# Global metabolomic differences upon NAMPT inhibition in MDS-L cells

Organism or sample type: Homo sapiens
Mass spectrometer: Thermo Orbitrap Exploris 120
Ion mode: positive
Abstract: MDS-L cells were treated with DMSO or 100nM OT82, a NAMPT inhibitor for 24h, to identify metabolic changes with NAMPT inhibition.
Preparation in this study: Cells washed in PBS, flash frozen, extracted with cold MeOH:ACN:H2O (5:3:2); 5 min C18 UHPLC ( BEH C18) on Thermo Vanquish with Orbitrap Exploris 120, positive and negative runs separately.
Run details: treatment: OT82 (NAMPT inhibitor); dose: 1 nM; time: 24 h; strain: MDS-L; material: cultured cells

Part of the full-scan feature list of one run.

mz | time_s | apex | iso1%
281.139 | 117 | 2.0e5 | -
68.993 | 117 | 1.5e5 | -
296.256 | 117 | 1.5e5 | -
200.972 | 117 | 1.3e5 | -
184.002 | 117 | 1.2e5 | -
179.106 | 117 | 1.2e5 | -
178.991 | 117 | 1.0e5 | -
217.081 | 117 | 8.5e4 | -
130.050 | 117 | 6.7e4 | -
224.989 | 117 | 6.1e4 | -
268.063 | 117 | 5.8e4 | -
297.242 | 117 | 3.8e4 | -
301.285 | 117 | 3.4e5 | -
522.356 | 117 | 2.7e5 | 32
140.068 | 117 | 1.3e5 | -
185.117 | 117 | 8.9e4 | -
316.285 | 117 | 8.6e4 | -
143.981 | 117 | 6.0e4 | -
441.210 | 117 | 4.5e4 | -
112.520 | 118 | 4.8e5 | -
129.128 | 118 | 3.4e5 | -
118.528 | 118 | 3.1e5 | -
217.527 | 118 | 2.3e5 | -
209.013 | 118 | 1.7e5 | -
132.035 | 118 | 1.4e5 | -
216.196 | 118 | 1.3e5 | -
285.290 | 118 | 1.1e5 | -
201.149 | 118 | 9.9e4 | -
111.117 | 118 | 9.2e4 | -
256.556 | 118 | 8.9e4 | -
195.016 | 118 | 7.9e4 | -
437.030 | 118 | 7.6e4 | -
143.107 | 118 | 7.5e4 | -
466.029 | 118 | 6.4e4 | -
307.111 | 118 | 6.3e4 | -
101.012 | 118 | 5.5e4 | -
123.117 | 118 | 4.1e4 | -
401.216 | 118 | 3.8e4 | -
241.204 | 118 | 3.5e4 | -
379.070 | 118 | 4.0e5 | 15
